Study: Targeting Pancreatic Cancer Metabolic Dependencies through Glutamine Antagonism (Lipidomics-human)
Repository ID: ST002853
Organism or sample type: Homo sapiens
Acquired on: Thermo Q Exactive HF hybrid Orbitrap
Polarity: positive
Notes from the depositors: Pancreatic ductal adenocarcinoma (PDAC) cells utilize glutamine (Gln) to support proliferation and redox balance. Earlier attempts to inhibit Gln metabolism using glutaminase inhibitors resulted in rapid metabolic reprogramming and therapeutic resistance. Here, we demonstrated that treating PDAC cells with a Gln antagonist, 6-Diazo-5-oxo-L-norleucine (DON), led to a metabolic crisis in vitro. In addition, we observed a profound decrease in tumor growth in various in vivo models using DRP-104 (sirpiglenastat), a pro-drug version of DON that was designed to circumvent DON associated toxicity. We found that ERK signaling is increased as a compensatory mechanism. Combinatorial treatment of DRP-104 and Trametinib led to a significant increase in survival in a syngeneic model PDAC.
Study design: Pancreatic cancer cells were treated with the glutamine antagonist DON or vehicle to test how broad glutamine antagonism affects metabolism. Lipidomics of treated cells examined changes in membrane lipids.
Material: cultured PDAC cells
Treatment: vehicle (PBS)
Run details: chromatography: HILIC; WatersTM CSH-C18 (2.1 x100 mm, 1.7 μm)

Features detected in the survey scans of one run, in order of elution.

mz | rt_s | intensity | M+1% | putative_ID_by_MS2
307.2164 | 163 | 1.1e6 | 16 |
272.2004 | 163 | 5.7e5 | - |
134.0964 | 163 | 3.8e5 | - |
237.1118 | 163 | 2.8e5 | - |
304.2630 | 163 | 2.6e5 | - |
249.1119 | 163 | 2.5e5 | - |
105.0702 | 165 | 4.7e6 | 6 | C8H9+
121.0649 | 165 | 1.7e6 | 6 |
118.0654 | 165 | 9.7e5 | - |
91.0548 | 165 | 7.2e5 | - |
369.1693 | 165 | 4.0e5 | 27 |
232.1695 | 165 | 3.6e5 | - |
281.1017 | 165 | 3.0e5 | - |
210.1349 | 165 | 2.4e5 | - |
121.5045 | 165 | 2.3e5 | - |
149.0560 | 165 | 2.2e5 | - |
331.2164 | 166 | 1.6e7 | 22 |
432.2375 | 166 | 3.4e6 | 22 |
272.2581 | 166 | 2.0e6 | 14 |
119.0492 | 166 | 7.7e5 | - |
258.2062 | 166 | 4.4e5 | - |
286.2737 | 166 | 2.6e5 | - |
93.0704 | 166 | 2.6e5 | - |
278.2475 | 166 | 2.6e5 | - |
77.7523 | 166 | 2.5e5 | - |
430.2018 | 166 | 2.4e5 | - |
330.1153 | 166 | 2.1e5 | - |
387.3192 | 166 | 2.0e5 | - |
243.1828 | 168 | 5.0e6 | 25 |
288.1050 | 168 | 4.4e6 | 12 | C16H18NO2S+
316.2115 | 168 | 2.9e6 | 13 |
309.1957 | 168 | 7.1e5 | - |
703.5734 | 168 | 6.9e5 | 40 |
406.2006 | 168 | 5.3e5 | 27 |
206.0667 | 168 | 5.1e5 | - |
256.1693 | 168 | 4.6e5 | 16 |
177.1135 | 168 | 3.9e5 | - |
121.4833 | 168 | 3.3e5 | - |
121.5277 | 168 | 3.0e5 | - |
335.2113 | 168 | 2.9e5 | 32 |
300.2319 | 168 | 2.9e5 | - |
302.2959 | 168 | 2.7e5 | - |
413.1753 | 168 | 2.4e5 | - |
701.5579 | 168 | 2.4e5 | - |
194.1400 | 168 | 2.0e5 | - |
309.2268 | 170 | 3.5e5 | - |
272.1276 | 170 | 2.5e5 | - |
300.1593 | 171 | 1.8e7 | 19 |
213.0910 | 171 | 6.1e5 | - |
116.0531 | 171 | 5.0e5 | - |
203.1212 | 171 | 2.1e5 | - |
178.1120 | 171 | 2.1e5 | 34 |
295.1803 | 173 | 1.8e6 | 18 | C19H23N2O+
199.1805 | 173 | 1.4e6 | 8 | C11H23N2O+
522.3546 | 173 | 9.6e5 | 21 |
258.1487 | 173 | 8.3e5 | 15 |
202.1226 | 173 | 6.2e5 | 13 |
304.1804 | 173 | 4.3e5 | 16 |
480.3075 | 173 | 3.9e5 | 26 |
228.1958 | 173 | 2.9e5 | - |
243.1273 | 173 | 2.9e5 | - |
327.3366 | 173 | 2.6e5 | - |
207.1591 | 173 | 1.9e5 | - |
225.1960 | 175 | 1.2e7 | 12 | Dicyclohexylurea, C13H24N2O [M+H]+
229.1369 | 175 | 1.5e6 | 14 |
88.0222 | 175 | 9.9e5 | - |
351.1555 | 175 | 8.2e5 | 18 |
187.1264 | 175 | 7.7e5 | - |
220.0461 | 175 | 4.2e5 | - |
438.2971 | 175 | 2.5e5 | - |
74.0972 | 176 | 1.0e6 | - |
251.1851 | 176 | 3.9e5 | - |
178.0355 | 176 | 3.5e5 | - |
496.3388 | 178 | 1.1e6 | 25 | LPC 16:0, C24H50NO7P [M+H]+
494.3231 | 178 | 4.7e5 | 27 |
482.3594 | 178 | 4.5e5 | 31 |
194.1177 | 178 | 3.1e5 | - |
213.1597 | 179 | 3.2e7 | 12 | C11H21N2O2+
222.1124 | 179 | 1.1e6 | 10 |
88.0763 | 179 | 9.5e5 | - |
196.1446 | 179 | 3.6e5 | - |
224.0198 | 179 | 2.4e5 | - |
121.4841 | 179 | 1.9e5 | - |
171.1491 | 181 | 2.0e7 | 9 |
217.1005 | 181 | 4.7e5 | - |
215.0961 | 181 | 4.1e5 | - |
130.0322 | 181 | 3.5e5 | - |
213.2152 | 181 | 2.6e5 | - |
213.1028 | 181 | 2.4e5 | - |
175.0900 | 182 | 2.1e5 | - |
171.1090 | 182 | 1.9e5 | - |
324.0831 | 184 | 6.1e5 | 13 |
236.0738 | 184 | 3.3e5 | - |
468.3075 | 184 | 2.6e5 | - |
176.0707 | 184 | 2.2e5 | - |
233.1106 | 185 | 2.0e6 | 9 |
226.1801 | 185 | 7.5e5 | 12 |
282.0728 | 185 | 5.0e5 | 11 |
244.1906 | 185 | 3.6e5 | 12 |
221.0742 | 186 | 5.7e6 | 9 | 2-(4-Morpholinyl)benzothiazole, C11H12N2OS [M+H]+
388.2532 | 186 | 2.4e5 | - |
179.0637 | 188 | 1.1e6 | - |
186.0947 | 188 | 2.0e5 | - |
201.1233 | 190 | 1.3e6 | 6 | C9H17N2O3+
135.1016 | 190 | 7.7e5 | - |
344.2275 | 190 | 5.8e5 | - |
142.0976 | 192 | 4.4e5 | - |
187.1078 | 192 | 4.2e5 | - |
184.1082 | 192 | 2.8e5 | - |
251.9809 | 192 | 2.7e5 | - |
256.0965 | 192 | 2.1e5 | 16 |
157.1336 | 193 | 4.0e6 | 6 |
159.1128 | 193 | 1.3e6 | 5 | C7H15N2O2+
156.1384 | 193 | 9.0e5 | 5 |
262.1647 | 193 | 3.4e5 | - |
172.1333 | 193 | 3.1e5 | - |
283.1749 | 194 | 1.5e6 | 9 | C12H26O7 [M+H]+
300.2015 | 194 | 1.2e6 | 8 |
194.1176 | 194 | 7.4e5 | - |
215.1390 | 194 | 7.1e5 | 7 |
302.1961 | 196 | 5.9e6 | 13 |
239.1487 | 196 | 3.1e6 | 7 |
187.1442 | 196 | 5.1e5 | - |
107.0496 | 196 | 3.4e5 | - |
256.1753 | 196 | 3.4e5 | - |
176.0741 | 196 | 3.2e5 | - |
120.0810 | 196 | 2.2e5 | - |
166.0864 | 196 | 2.1e5 | - |
230.1498 | 196 | 2.0e5 | - |
192.1595 | 197 | 2.5e6 | 7 | Triisopropanolamine, C9H21NO3 [M+H]+
239.1392 | 197 | 9.7e5 | 9 |
238.1074 | 197 | 3.7e5 | 10 |
204.1231 | 197 | 3.0e5 | - |
158.1177 | 197 | 2.7e5 | - |
195.1227 | 200 | 2.0e6 | 6 |
173.0744 | 202 | 9.3e5 | 4 |
300.9920 | 202 | 8.6e5 | 11 |
117.1026 | 203 | 1.0e6 | 3 |
258.1488 | 204 | 1.4e6 | 13 | C16H20NO2+
165.0482 | 207 | 5.1e5 | 6 |
247.1665 | 207 | 2.5e5 | - |
114.0917 | 208 | 1.0e6 | 5 |
143.1180 | 210 | 2.3e6 | 5 |
142.0864 | 210 | 6.9e5 | 4 |
100.0762 | 210 | 6.2e5 | 4 |
124.0872 | 210 | 4.5e5 | - |
215.0702 | 210 | 3.2e5 | 11 |
298.3467 | 211 | 9.2e5 | 15 |
145.0972 | 211 | 8.2e5 | 4 |
227.1754 | 211 | 1.9e5 | - |
152.0165 | 213 | 8.1e5 | 5 |
195.0588 | 213 | 4.0e5 | 7 |
236.0917 | 215 | 4.1e5 | 9 |
181.0260 | 217 | 2.1e6 | 3 |
198.0527 | 217 | 2.5e5 | - |
167.9936 | 224 | 1.3e6 | 4 | C7H6NS2+
332.3308 | 226 | 3.2e5 | - |
125.0712 | 226 | 2.4e5 | - |
151.0966 | 234 | 4.7e5 | 5 |
151.0325 | 237 | 8.4e5 | 5 |
175.1079 | 238 | 2.1e5 | - |
133.0973 | 238 | 1.9e5 | - |
194.0813 | 245 | 2.3e5 | - |
130.0865 | 248 | 2.4e5 | - |
131.0816 | 256 | 4.9e6 | 5 |
88.0763 | 256 | 2.8e6 | 4 |
159.1128 | 256 | 1.0e6 | 5 |
72.0452 | 256 | 3.0e5 | - |
89.0716 | 258 | 2.1e6 | 4 |
104.1074 | 262 | 5.7e5 | - |
79.0219 | 262 | 2.1e5 | - |
123.0555 | 267 | 1.1e7 | 7 |
167.0927 | 275 | 2.9e6 | 6 |
284.3309 | 275 | 7.5e5 | 13 |
152.0499 | 276 | 1.9e5 | - |
148.0427 | 284 | 2.8e5 | - |
176.0376 | 287 | 4.2e5 | 4 |
180.0447 | 289 | 3.4e5 | - |
130.0864 | 294 | 1.0e6 | - |
148.0968 | 295 | 5.6e5 | 4 |
202.1801 | 301 | 4.8e6 | 12 |
124.0871 | 301 | 4.6e5 | - |
170.0811 | 312 | 9.4e6 | 9 |
144.9822 | 312 | 3.6e6 | 3 |
152.0706 | 313 | 1.7e6 | 6 |
128.9536 | 313 | 4.1e5 | - |
134.0601 | 313 | 3.7e5 | 6 |
223.9496 | 314 | 3.2e5 | - |
271.0744 | 316 | 1.2e6 | 7 |
150.0550 | 320 | 1.4e6 | - |
168.0656 | 320 | 1.3e6 | 6 |
294.2536 | 337 | 3.0e5 | - |
232.1542 | 339 | 3.3e6 | 10 |
100.0398 | 343 | 2.0e5 | - |
269.1021 | 349 | 9.1e5 | - |
268.0267 | 349 | 5.0e5 | - |
136.0618 | 351 | 9.0e6 | 5 |
252.2432 | 351 | 3.1e5 | 17 |
372.0770 | 352 | 3.0e5 | 11 |
479.1907 | 352 | 2.4e5 | 19 |
247.1663 | 352 | 1.9e5 | 13 |
268.1038 | 353 | 7.0e7 | 11 |
134.0271 | 355 | 2.8e6 | 3 |
138.0341 | 355 | 2.1e6 | - |
92.0375 | 355 | 7.1e5 | - |
88.0221 | 356 | 1.2e6 | 3 |
91.0258 | 356 | 8.5e5 | - |
220.1178 | 366 | 1.0e7 | 9 |
150.1124 | 366 | 1.8e6 | 4 |
146.9803 | 366 | 1.7e6 | - |
242.0997 | 366 | 7.2e5 | 6 |
171.1491 | 366 | 5.7e5 | - |
197.0597 | 366 | 5.3e5 | 10 |
202.1073 | 366 | 3.2e5 | - |
174.0761 | 369 | 5.0e5 | 5 |
185.1107 | 372 | 6.1e5 | 6 |
160.0968 | 372 | 2.8e5 | 7 |
158.1176 | 376 | 2.5e5 | 6 |
98.0718 | 380 | 2.3e5 | - |
90.0556 | 381 | 4.5e5 | - |
132.0656 | 383 | 4.7e5 | - |
166.0724 | 387 | 3.7e5 | 4 |
192.0867 | 387 | 3.3e5 | 4 |
146.0812 | 387 | 2.3e5 | 4 |
218.1386 | 388 | 2.7e6 | 10 |
114.0665 | 391 | 1.1e6 | 2 |
215.1389 | 397 | 3.6e5 | - |
241.1543 | 398 | 2.8e5 | - |
113.0349 | 402 | 3.9e5 | - |
250.0506 | 404 | 4.7e5 | - |
234.0768 | 405 | 2.8e6 | 5 |
149.0233 | 405 | 8.1e5 | 5 |
120.0570 | 405 | 3.6e5 | - |
229.1545 | 405 | 2.1e5 | 10 |
162.0761 | 406 | 4.0e5 | 6 |
166.1235 | 408 | 2.7e5 | - |
91.0548 | 411 | 4.8e5 | 8 |
120.0810 | 412 | 6.6e7 | 9 |
129.1047 | 412 | 1.9e7 | - |
212.0950 | 412 | 1.6e7 | - | C7H18NO4S+
103.0546 | 412 | 5.2e6 | 7 |
118.0654 | 412 | 2.3e6 | 5 |
144.0808 | 412 | 8.7e5 | 7 |
149.0597 | 412 | 6.7e5 | 8 |
190.0862 | 412 | 2.4e5 | 15 |
166.0862 | 413 | 7.4e7 | 10 |
176.1134 | 413 | 2.6e7 | - |
111.0814 | 413 | 1.5e6 | - |
128.1014 | 413 | 1.3e6 | - |
131.0492 | 413 | 6.0e5 | 9 |
107.0495 | 413 | 4.4e5 | 6 |
210.0501 | 413 | 3.9e5 | 6 |
188.0681 | 413 | 3.1e5 | - |
175.1101 | 415 | 1.8e6 | - |
362.0849 | 415 | 2.0e5 | 20 |
120.1047 | 416 | 7.4e5 | 10 |
166.1242 | 416 | 7.0e5 | 10 |
120.0581 | 416 | 4.5e5 | 17 |
166.0495 | 416 | 4.1e5 | 10 |
124.0854 | 416 | 3.3e5 | 7 |
176.1549 | 416 | 2.6e5 | - |
129.1308 | 416 | 2.2e5 | - |
213.0983 | 419 | 9.5e5 | 8 |
214.0907 | 419 | 5.3e5 | 6 |
114.0553 | 419 | 2.5e5 | - |
171.1128 | 421 | 1.4e6 | 6 | C8H15N2O2+
166.1253 | 421 | 4.3e5 | - |
104.0711 | 422 | 8.4e5 | - |
120.0573 | 422 | 2.9e5 | - |
137.0458 | 423 | 3.9e5 | - |
124.0871 | 423 | 3.5e5 | - |
228.0977 | 424 | 1.2e6 | 5 |
121.9581 | 426 | 2.6e5 | - |
139.0979 | 428 | 7.3e5 | 3 |
112.0509 | 428 | 4.2e5 | - |
128.9537 | 431 | 2.0e5 | - |
132.1287 | 441 | 2.5e5 | - |
132.0739 | 441 | 2.4e5 | - |
281.0854 | 445 | 1.9e6 | 6 |
260.1067 | 445 | 4.2e5 | 8 |
132.1290 | 445 | 3.8e5 | - |
132.0747 | 446 | 4.1e5 | 4 |
138.1158 | 446 | 4.0e5 | - |
242.0769 | 446 | 2.6e5 | - |
128.0456 | 446 | 2.4e5 | - |
209.0921 | 446 | 2.3e5 | - |
126.0776 | 448 | 2.7e5 | - |
259.1035 | 449 | 5.7e6 | - | Acadesine, C9H14N4O5 [M+H]+
110.0353 | 449 | 1.8e6 | - |
127.0616 | 449 | 8.1e5 | 3 |
132.1299 | 449 | 3.9e5 | - |
132.0745 | 451 | 4.2e5 | - |
136.0638 | 453 | 2.1e5 | - |
130.0501 | 454 | 9.8e6 | 5 |
84.0451 | 454 | 1.7e6 | 4 |
190.1074 | 454 | 2.5e5 | - |
171.0765 | 455 | 2.2e5 | - |
204.1231 | 456 | 2.2e7 | 10 |
121.9581 | 456 | 2.2e5 | - |
85.0291 | 456 | 2.1e5 | - |
291.0697 | 459 | 4.7e6 | 8 |
137.0459 | 460 | 1.2e7 | 5 |
269.0878 | 460 | 1.4e6 | 8 | C10H13N4O5+
162.0761 | 462 | 1.2e6 | 5 |
307.0435 | 463 | 1.2e6 | 7 |
112.0509 | 463 | 3.9e5 | - |
132.0741 | 463 | 2.6e5 | - |
129.1388 | 464 | 2.0e5 | - |
213.0983 | 467 | 9.5e5 | - |
132.1292 | 467 | 4.4e5 | 7 |
86.1113 | 467 | 3.0e5 | 6 |
86.0971 | 471 | 2.6e7 | 0 |
87.1004 | 471 | 1.7e6 | 2 |
69.0707 | 471 | 4.3e5 | 4 |
132.1020 | 472 | 4.8e7 | 7 |
139.1191 | 472 | 1.3e7 | 0 |
118.0865 | 472 | 1.1e7 | 5 |
92.1108 | 472 | 7.9e6 | 0 |
88.0616 | 472 | 2.2e5 | - |
176.0376 | 473 | 5.9e5 | - |
91.1075 | 473 | 2.1e5 | - |
194.0482 | 474 | 7.4e5 | - |
88.0912 | 474 | 2.9e5 | - |
132.1292 | 476 | 4.3e5 | - |
86.1115 | 476 | 3.5e5 | - |
88.0611 | 476 | 3.0e5 | - |
88.0763 | 477 | 2.2e7 | 5 |
70.0659 | 477 | 2.5e5 | - |
158.0271 | 477 | 1.9e5 | - |
148.0605 | 480 | 1.1e6 | 3 |
106.0503 | 480 | 7.4e5 | - |
86.1117 | 481 | 2.3e5 | - |
139.0502 | 483 | 1.2e6 | 5 |
102.0554 | 484 | 3.0e5 | - |
156.1072 | 486 | 2.0e5 | - |
150.0584 | 487 | 1.9e7 | 6 |
133.0319 | 487 | 7.5e6 | 4 |
104.0533 | 487 | 1.9e6 | 3 |
250.0507 | 487 | 3.9e5 | - |
107.0658 | 487 | 2.8e5 | - |
91.0403 | 487 | 2.4e5 | - |
156.0721 | 488 | 2.0e7 | - |
138.0486 | 488 | 7.5e6 | - |
109.0637 | 488 | 2.1e6 | - |
234.0769 | 488 | 1.5e6 | - |
198.1965 | 488 | 1.0e6 | 7 | C11H24N3+
158.0679 | 488 | 9.5e5 | - |
155.0689 | 488 | 8.2e5 | - |
140.0444 | 488 | 2.6e5 | - |
87.0270 | 488 | 2.1e5 | - |
188.0706 | 490 | 7.2e6 | 10 |
205.0971 | 490 | 4.4e6 | 9 |
227.0790 | 490 | 2.3e5 | 11 |
159.0917 | 490 | 2.3e5 | - |
118.0654 | 490 | 1.9e5 | 7 |
146.0601 | 491 | 3.4e5 | - |
157.0608 | 499 | 1.4e6 | 4 |
111.0557 | 500 | 2.2e5 | - |
197.0598 | 503 | 3.9e5 | 10 |
112.0510 | 504 | 1.8e6 | 3 |
266.0745 | 504 | 2.0e5 | - |
194.0483 | 506 | 1.1e6 | 3 |
244.0927 | 506 | 4.1e5 | 6 |
187.1079 | 509 | 1.9e5 | 7 |
128.9537 | 514 | 2.4e5 | - |
217.0683 | 518 | 4.6e5 | - |
129.1025 | 528 | 4.0e5 | 3 |
130.0864 | 531 | 2.8e5 | - |
118.0631 | 533 | 2.3e5 | - |
166.0723 | 536 | 1.3e6 | 3 |
213.0983 | 537 | 7.7e5 | - |
118.0865 | 539 | 3.3e7 | 6 | C5H12NO2+
72.0815 | 539 | 1.4e7 | 0 |
77.0919 | 539 | 3.8e6 | - |
73.0848 | 539 | 6.5e5 | - |
123.0969 | 539 | 2.0e5 | - |
238.0860 | 539 | 2.0e5 | - |
124.1002 | 540 | 8.1e6 | - |
118.0639 | 541 | 2.9e5 | 6 |
306.0803 | 543 | 1.5e6 | 7 |
284.0984 | 543 | 5.6e5 | 12 |
116.0931 | 543 | 4.6e5 | - |
116.0477 | 543 | 2.5e5 | - |
152.0566 | 544 | 1.4e6 | - |
322.0539 | 544 | 3.3e5 | 11 |
118.1092 | 546 | 2.1e5 | - |
70.0763 | 547 | 1.9e5 | - |
116.0935 | 550 | 2.7e6 | - |
118.0750 | 550 | 1.1e6 | - |
121.4816 | 550 | 2.1e5 | - |
116.0481 | 551 | 3.0e6 | - |
117.0678 | 552 | 9.3e5 | 7 |
121.5273 | 552 | 3.0e5 | - |
121.4830 | 552 | 2.7e5 | - |
77.7747 | 552 | 2.5e5 | - |
130.1591 | 552 | 2.0e5 | - |
116.0708 | 554 | 2.9e8 | 7 |
70.0658 | 554 | 2.5e7 | 5 |
122.0603 | 554 | 5.7e5 | - |
236.0701 | 554 | 2.2e5 | - |
